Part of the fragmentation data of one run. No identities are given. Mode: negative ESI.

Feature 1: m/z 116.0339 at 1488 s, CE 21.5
strong [over 20%]: 99.9243. medium [5 to 20%]: 73.0280. weak [up to 5%]: 98.0234.

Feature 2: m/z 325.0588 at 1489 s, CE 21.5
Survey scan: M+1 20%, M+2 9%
strong [over 20%]: 162.0245 325.0587. medium [5 to 20%]: 163.0323. weak [up to 5%]: 76.9509 78.9452 94.9839 230.8816 289.1847 312.0959.

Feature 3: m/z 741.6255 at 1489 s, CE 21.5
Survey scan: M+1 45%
strong [over 20%]: 694.6710 695.6649. medium [5 to 20%]: 70.0797 106.0591 225.1233 235.0886 239.8813 657.6618.

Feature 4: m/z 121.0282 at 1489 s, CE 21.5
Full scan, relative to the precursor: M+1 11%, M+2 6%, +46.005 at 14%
strong [over 20%]: 121.0281. medium [5 to 20%]: 94.0283 97.2642. weak [up to 5%]: 52.1268 87.7878.

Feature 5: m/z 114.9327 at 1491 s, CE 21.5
strong [over 20%]: 99.9243 114.9327. medium [5 to 20%]: 68.9942 70.0602 97.9297. weak [up to 5%]: 71.0123.

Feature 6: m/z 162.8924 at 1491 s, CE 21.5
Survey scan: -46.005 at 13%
strong [over 20%]: 162.8925. weak [up to 5%]: 74.9782 99.9248 101.9226 118.9239 118.9914 119.0489 122.1397.

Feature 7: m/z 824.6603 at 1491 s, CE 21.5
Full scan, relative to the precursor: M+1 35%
strong [over 20%]: 68.9812 112.9842. medium [5 to 20%]: 68.9942.

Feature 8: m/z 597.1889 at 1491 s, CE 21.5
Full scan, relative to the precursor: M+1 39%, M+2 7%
strong [over 20%]: 69.9932 115.9193 158.9744. medium [5 to 20%]: 100.9323 112.9839.

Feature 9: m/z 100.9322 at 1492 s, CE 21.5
strong [over 20%]: 100.9321. weak [up to 5%]: 83.9294.

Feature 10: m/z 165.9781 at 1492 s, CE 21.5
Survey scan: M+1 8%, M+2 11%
strong [over 20%]: 165.9780. weak [up to 5%]: 57.9743 134.0058.

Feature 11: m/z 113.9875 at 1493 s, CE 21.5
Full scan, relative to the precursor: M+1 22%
strong [over 20%]: 68.9942 69.9976. medium [5 to 20%]: 97.9298 113.9873. weak [up to 5%]: 59.0486.

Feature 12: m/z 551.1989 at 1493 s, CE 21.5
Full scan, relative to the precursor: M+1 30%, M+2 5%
strong [over 20%]: 112.9842. medium [5 to 20%]: 68.9942.

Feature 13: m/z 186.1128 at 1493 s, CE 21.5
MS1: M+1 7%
strong [over 20%]: 125.0958 142.8970 158.8920 186.1127. weak [up to 5%]: 139.8882 141.9043 169.0860.

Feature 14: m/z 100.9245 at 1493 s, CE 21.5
strong [over 20%]: 99.9243 100.9246 100.9321. weak [up to 5%]: 100.9665 101.0233.

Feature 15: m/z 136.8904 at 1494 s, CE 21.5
strong [over 20%]: 136.8905. medium [5 to 20%]: 71.0208 93.0330. weak [up to 5%]: 71.0166.

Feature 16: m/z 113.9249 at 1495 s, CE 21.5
strong [over 20%]: 68.9942 69.9976 113.9249. medium [5 to 20%]: 97.9300. weak [up to 5%]: 57.0329 59.0488.

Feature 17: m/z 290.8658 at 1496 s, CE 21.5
strong [over 20%]: 258.8757. medium [5 to 20%]: 112.9840 164.8882.

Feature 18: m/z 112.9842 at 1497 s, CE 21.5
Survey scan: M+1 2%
strong [over 20%]: 68.9942. medium [5 to 20%]: 112.9842.

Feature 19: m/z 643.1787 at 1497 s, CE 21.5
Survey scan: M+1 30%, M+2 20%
strong [over 20%]: 115.9193 158.9744. medium [5 to 20%]: 100.9323.

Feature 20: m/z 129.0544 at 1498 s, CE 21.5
strong [over 20%]: 84.9834 85.0281 99.9243 101.0233 129.0546. medium [5 to 20%]: 81.0752 87.0490.

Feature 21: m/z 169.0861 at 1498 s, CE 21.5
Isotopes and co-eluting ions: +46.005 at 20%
strong [over 20%]: 125.0958 169.0862. medium [5 to 20%]: 71.0486 125.0595. weak [up to 5%]: 97.0644.

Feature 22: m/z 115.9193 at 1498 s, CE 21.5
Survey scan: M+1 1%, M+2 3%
strong [over 20%]: 115.9193. medium [5 to 20%]: 99.9243.

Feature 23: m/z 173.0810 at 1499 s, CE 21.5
strong [over 20%]: 111.0802 173.0809. medium [5 to 20%]: 129.0909 129.8779. weak [up to 5%]: 59.0123 99.9240 115.9192 116.9270 155.8859 156.8936.

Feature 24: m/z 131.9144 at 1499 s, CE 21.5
strong [over 20%]: 115.9194. medium [5 to 20%]: 99.9244 100.9323.

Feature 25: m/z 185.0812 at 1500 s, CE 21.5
strong [over 20%]: 140.8987 156.8937. medium [5 to 20%]: 69.9710 125.0957 141.0908 185.0814.

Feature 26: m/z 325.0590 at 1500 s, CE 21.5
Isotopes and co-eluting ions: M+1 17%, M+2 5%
strong [over 20%]: 162.0246 325.0587. medium [5 to 20%]: 163.0325. weak [up to 5%]: 175.8651 219.2389.

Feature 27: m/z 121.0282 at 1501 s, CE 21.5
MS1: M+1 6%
strong [over 20%]: 121.0281. medium [5 to 20%]: 94.0283.

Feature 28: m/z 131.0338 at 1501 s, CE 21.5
strong [over 20%]: 70.9133 85.0644 87.0436 99.9244 113.9249 131.0340. medium [5 to 20%]: 70.9091 113.0233.

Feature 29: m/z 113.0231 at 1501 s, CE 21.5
strong [over 20%]: 68.9942.

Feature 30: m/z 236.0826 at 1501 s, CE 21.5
strong [over 20%]: 91.9298 103.9187 174.0087 176.0244 178.0399 236.0831. medium [5 to 20%]: 87.9238 203.9008 203.9413 204.9399.

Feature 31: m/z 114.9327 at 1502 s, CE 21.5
strong [over 20%]: 99.9243 114.9327. medium [5 to 20%]: 68.9942 97.9299.

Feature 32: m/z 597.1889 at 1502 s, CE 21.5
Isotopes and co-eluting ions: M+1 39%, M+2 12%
strong [over 20%]: 115.9194 158.9745. medium [5 to 20%]: 100.9321 112.9841.

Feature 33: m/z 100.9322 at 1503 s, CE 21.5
strong [over 20%]: 99.9244 100.9246 100.9322. weak [up to 5%]: 100.9015 100.9663 101.0230.

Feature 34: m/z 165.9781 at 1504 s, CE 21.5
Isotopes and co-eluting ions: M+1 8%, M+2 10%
strong [over 20%]: 165.9781. weak [up to 5%]: 57.9745 122.0596 134.0058.

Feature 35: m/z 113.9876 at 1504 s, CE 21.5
strong [over 20%]: 68.9943 69.9976 97.9299. medium [5 to 20%]: 59.0488 113.9874.

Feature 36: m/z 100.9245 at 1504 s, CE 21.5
strong [over 20%]: 100.9246. weak [up to 5%]: 71.0012.

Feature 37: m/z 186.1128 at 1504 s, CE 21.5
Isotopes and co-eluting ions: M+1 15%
strong [over 20%]: 69.0378 125.0958 142.8970 158.8920 186.1127.

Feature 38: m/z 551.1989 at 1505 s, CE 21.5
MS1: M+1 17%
strong [over 20%]: 112.9842. medium [5 to 20%]: 68.9943 105.9831. weak [up to 5%]: 253.0023 372.6719 444.2644.

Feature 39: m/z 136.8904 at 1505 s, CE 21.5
strong [over 20%]: 136.8905. medium [5 to 20%]: 93.0331. weak [up to 5%]: 93.0441 130.1466.

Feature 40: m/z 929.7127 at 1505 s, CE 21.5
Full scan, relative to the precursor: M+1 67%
strong [over 20%]: 929.7125. medium [5 to 20%]: 103.3049. weak [up to 5%]: 70.6556 103.2972 255.2325.

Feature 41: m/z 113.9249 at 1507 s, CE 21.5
strong [over 20%]: 68.9942 69.9976 113.9249. medium [5 to 20%]: 97.9297. weak [up to 5%]: 59.0486 70.0284.

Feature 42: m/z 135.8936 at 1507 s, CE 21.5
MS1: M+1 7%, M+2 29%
strong [over 20%]: 135.8936. weak [up to 5%]: 85.0304 93.0330.

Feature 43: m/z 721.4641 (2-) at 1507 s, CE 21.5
strong [over 20%]: 277.2174 279.2330 413.2099 415.2254. medium [5 to 20%]: 152.9947 278.2205 280.2365 721.4643 1163.6930 1164.6947.

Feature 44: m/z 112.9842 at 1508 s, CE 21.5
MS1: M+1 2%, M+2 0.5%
strong [over 20%]: 68.9942. medium [5 to 20%]: 112.9842.

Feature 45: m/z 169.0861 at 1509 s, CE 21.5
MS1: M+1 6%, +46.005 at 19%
strong [over 20%]: 125.0959 169.0862. medium [5 to 20%]: 71.0323 71.0487 97.0646 125.0595. weak [up to 5%]: 100.9660.

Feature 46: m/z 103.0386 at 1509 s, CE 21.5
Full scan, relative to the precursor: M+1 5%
strong [over 20%]: 57.0331 103.0388. medium [5 to 20%]: 59.0487.

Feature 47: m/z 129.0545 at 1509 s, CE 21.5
strong [over 20%]: 69.9160 85.0281 101.0228. medium [5 to 20%]: 53.0038 59.0852 99.9241 115.8941.

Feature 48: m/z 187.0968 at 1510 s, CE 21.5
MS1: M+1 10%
strong [over 20%]: 125.0959 187.0969. medium [5 to 20%]: 143.8977 158.8921 159.8928. weak [up to 5%]: 126.0994 142.8974.

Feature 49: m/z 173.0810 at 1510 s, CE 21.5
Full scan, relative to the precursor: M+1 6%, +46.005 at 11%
strong [over 20%]: 111.0801 173.0810. weak [up to 5%]: 59.0121 129.0548 129.0907 145.0851.

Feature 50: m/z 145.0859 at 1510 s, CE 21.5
strong [over 20%]: 83.0487 100.9322 115.9194. medium [5 to 20%]: 99.0800 101.0595 116.9198 145.0859. weak [up to 5%]: 99.9241 101.9325.

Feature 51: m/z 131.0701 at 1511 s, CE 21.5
strong [over 20%]: 85.0644 87.0437 99.9245 113.9249 131.0701. medium [5 to 20%]: 59.0593 69.0329 113.0231.

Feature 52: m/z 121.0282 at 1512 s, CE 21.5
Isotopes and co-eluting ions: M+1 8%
strong [over 20%]: 121.0282. medium [5 to 20%]: 94.0282. weak [up to 5%]: 75.9182 107.0031.

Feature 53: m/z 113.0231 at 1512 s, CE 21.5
strong [over 20%]: 68.9942.

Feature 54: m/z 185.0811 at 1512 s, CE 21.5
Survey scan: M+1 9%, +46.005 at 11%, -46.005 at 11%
strong [over 20%]: 125.0959 140.8986 141.0910 156.8938 185.0812. medium [5 to 20%]: 59.0125 97.0643 123.0803 125.1038 141.0547.

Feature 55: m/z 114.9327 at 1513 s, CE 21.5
strong [over 20%]: 68.9942 99.9243 114.9327. medium [5 to 20%]: 97.9299.

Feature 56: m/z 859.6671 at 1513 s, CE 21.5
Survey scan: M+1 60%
strong [over 20%]: 139.1246 219.2772 276.0145 281.2372 283.2634 553.9483.

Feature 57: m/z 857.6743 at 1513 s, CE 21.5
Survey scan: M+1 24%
strong [over 20%]: 279.2328 280.2363 281.2398 857.6740. medium [5 to 20%]: 282.2405 395.3904 396.3926 397.3970 398.3990 594.4417.

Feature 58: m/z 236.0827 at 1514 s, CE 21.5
strong [over 20%]: 103.9190 174.0091 176.0242 178.0401 236.0832. medium [5 to 20%]: 87.9239 91.9298 107.9248 203.9414 204.9392.

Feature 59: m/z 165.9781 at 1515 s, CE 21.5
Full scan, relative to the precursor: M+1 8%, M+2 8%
strong [over 20%]: 165.9781. weak [up to 5%]: 122.0601 134.0056 150.0083.

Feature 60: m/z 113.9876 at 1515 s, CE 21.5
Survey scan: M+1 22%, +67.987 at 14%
strong [over 20%]: 68.9942 69.9976. medium [5 to 20%]: 97.9299 113.9876.

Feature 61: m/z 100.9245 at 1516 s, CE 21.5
strong [over 20%]: 100.9246. weak [up to 5%]: 83.9297.

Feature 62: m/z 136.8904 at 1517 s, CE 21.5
strong [over 20%]: 136.8905. medium [5 to 20%]: 70.0591 93.0330. weak [up to 5%]: 51.9408.

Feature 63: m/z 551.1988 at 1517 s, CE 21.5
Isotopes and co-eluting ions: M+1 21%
strong [over 20%]: 112.9842. medium [5 to 20%]: 68.9943.

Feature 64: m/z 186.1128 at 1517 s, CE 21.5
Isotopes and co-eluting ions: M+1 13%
strong [over 20%]: 125.0958 142.8970 158.8920 186.1127. weak [up to 5%]: 127.8884 142.0941.

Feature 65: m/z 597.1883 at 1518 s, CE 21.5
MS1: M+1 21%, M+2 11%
strong [over 20%]: 115.9193 158.9745. medium [5 to 20%]: 100.9322 112.9841.

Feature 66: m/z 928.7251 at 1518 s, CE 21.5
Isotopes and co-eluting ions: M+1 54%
strong [over 20%]: 100.0389 283.2642 297.2798 325.2750. medium [5 to 20%]: 119.0336 142.0497 882.7214. weak [up to 5%]: 101.0229 307.2632.

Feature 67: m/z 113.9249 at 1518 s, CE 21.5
strong [over 20%]: 68.9942 69.9976 113.9249. medium [5 to 20%]: 97.9298. weak [up to 5%]: 59.0487 70.0282.

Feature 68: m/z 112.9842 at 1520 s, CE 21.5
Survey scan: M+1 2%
strong [over 20%]: 68.9943. medium [5 to 20%]: 112.9842.

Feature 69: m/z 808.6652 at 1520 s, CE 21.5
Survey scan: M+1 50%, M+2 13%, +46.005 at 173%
strong [over 20%]: 112.9842. medium [5 to 20%]: 68.9942 158.9744.

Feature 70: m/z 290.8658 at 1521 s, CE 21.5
strong [over 20%]: 258.8758. medium [5 to 20%]: 112.9842 164.8885.

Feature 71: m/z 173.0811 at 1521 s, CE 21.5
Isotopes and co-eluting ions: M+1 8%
strong [over 20%]: 111.0801 173.0809. medium [5 to 20%]: 59.0121 99.9243 129.8781. weak [up to 5%]: 112.0834 129.0546 129.0906 155.8859 156.8936.

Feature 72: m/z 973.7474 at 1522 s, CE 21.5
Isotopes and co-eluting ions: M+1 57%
strong [over 20%]: 255.2328 269.2485 973.7476. medium [5 to 20%]: 391.2256. weak [up to 5%]: 717.5074.

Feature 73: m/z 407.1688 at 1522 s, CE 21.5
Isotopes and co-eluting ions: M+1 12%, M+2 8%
strong [over 20%]: 112.9842. medium [5 to 20%]: 68.9942 70.5819 70.5864.

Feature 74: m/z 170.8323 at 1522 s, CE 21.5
strong [over 20%]: 127.0751 170.8323. medium [5 to 20%]: 109.0644. weak [up to 5%]: 99.0799 121.0313 127.1118.

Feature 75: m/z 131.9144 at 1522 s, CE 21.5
strong [over 20%]: 115.9194. medium [5 to 20%]: 99.9243 100.9321.

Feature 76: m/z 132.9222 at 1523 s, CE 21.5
strong [over 20%]: 115.9193 132.9221. medium [5 to 20%]: 100.9322. weak [up to 5%]: 116.9197.

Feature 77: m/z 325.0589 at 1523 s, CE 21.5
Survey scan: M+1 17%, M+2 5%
strong [over 20%]: 162.0246 325.0587. medium [5 to 20%]: 163.0325. weak [up to 5%]: 219.0958.

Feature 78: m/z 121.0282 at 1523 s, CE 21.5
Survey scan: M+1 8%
strong [over 20%]: 121.0281. medium [5 to 20%]: 94.0282.

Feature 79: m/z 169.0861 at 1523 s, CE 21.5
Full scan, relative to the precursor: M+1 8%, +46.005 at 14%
strong [over 20%]: 125.0958 169.0859. medium [5 to 20%]: 71.0487 97.0643 125.0594 134.8635.

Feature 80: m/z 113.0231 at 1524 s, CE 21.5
strong [over 20%]: 68.9942.

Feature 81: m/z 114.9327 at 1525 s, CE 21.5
strong [over 20%]: 99.9243 114.9327. medium [5 to 20%]: 68.9942 97.9298.

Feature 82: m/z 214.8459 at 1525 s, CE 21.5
strong [over 20%]: 182.8593. medium [5 to 20%]: 120.9208 214.8476.

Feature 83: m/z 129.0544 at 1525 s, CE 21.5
strong [over 20%]: 85.0279 99.9241 101.0229. medium [5 to 20%]: 61.9572.

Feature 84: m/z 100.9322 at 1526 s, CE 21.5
strong [over 20%]: 100.9321. weak [up to 5%]: 83.9292.

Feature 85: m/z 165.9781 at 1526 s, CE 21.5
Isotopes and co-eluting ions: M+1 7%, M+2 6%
strong [over 20%]: 165.9780. weak [up to 5%]: 57.9743 134.0058.

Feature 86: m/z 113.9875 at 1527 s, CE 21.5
strong [over 20%]: 68.9942 69.9976 97.9298 113.9877. weak [up to 5%]: 70.0283.

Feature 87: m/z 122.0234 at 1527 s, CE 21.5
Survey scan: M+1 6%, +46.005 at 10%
strong [over 20%]: 94.0283 122.0235. weak [up to 5%]: 83.1181.

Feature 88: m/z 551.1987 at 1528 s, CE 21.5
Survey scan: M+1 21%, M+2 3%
strong [over 20%]: 112.9842. medium [5 to 20%]: 68.9942.

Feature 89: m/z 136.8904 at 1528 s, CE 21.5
strong [over 20%]: 136.8905. medium [5 to 20%]: 93.0331. weak [up to 5%]: 59.0868 87.8948.

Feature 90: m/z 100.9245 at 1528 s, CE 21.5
strong [over 20%]: 99.9243 100.9246 100.9321. weak [up to 5%]: 100.8939 100.9601 100.9669 101.0228.

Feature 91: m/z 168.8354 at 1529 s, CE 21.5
strong [over 20%]: 125.0959 168.8352. medium [5 to 20%]: 71.0488 97.0643 125.0592. weak [up to 5%]: 123.0802.

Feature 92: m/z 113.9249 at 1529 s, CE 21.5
strong [over 20%]: 68.9942 69.9976 113.9248. medium [5 to 20%]: 97.9297.

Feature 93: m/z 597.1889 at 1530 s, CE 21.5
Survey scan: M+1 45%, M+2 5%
strong [over 20%]: 115.9194 158.9745. medium [5 to 20%]: 71.0724 100.9321 112.9843.

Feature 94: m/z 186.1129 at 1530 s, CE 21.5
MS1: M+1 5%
strong [over 20%]: 125.0958 142.8969 158.8919 186.1127. medium [5 to 20%]: 71.0189. weak [up to 5%]: 127.8879 139.8885 141.9043 142.0939.

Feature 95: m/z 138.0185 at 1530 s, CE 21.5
strong [over 20%]: 138.0184. medium [5 to 20%]: 108.0201. weak [up to 5%]: 94.0284 111.0072 123.0730.

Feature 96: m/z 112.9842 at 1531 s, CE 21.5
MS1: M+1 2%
strong [over 20%]: 68.9942. medium [5 to 20%]: 112.9842.

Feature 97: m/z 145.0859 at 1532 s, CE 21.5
strong [over 20%]: 100.9322 115.9194. medium [5 to 20%]: 83.0487 101.0595 116.9194. weak [up to 5%]: 99.0802 99.9243 116.9274 145.0859.

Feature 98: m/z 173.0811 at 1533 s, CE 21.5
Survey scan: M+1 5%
strong [over 20%]: 111.0802 173.0810. medium [5 to 20%]: 129.8780. weak [up to 5%]: 59.0122 99.9243 116.9273 129.0541 129.0909 155.8856 156.8936.

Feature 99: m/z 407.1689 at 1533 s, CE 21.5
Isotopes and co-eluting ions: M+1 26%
strong [over 20%]: 112.9842. medium [5 to 20%]: 68.9942.

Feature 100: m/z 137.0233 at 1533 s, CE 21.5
strong [over 20%]: 93.0332 137.0234. medium [5 to 20%]: 110.0176.

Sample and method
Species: Solanum lycopersicum
Instrument: Thermo Q Exactive Plus Orbitrap
Preparation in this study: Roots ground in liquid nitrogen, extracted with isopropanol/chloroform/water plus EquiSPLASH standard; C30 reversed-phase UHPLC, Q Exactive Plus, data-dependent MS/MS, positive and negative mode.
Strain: Moneymaker
Material: roots
Treatment: control (no waterlogging)
Method: C30 reversed phase, negative mode
Extract: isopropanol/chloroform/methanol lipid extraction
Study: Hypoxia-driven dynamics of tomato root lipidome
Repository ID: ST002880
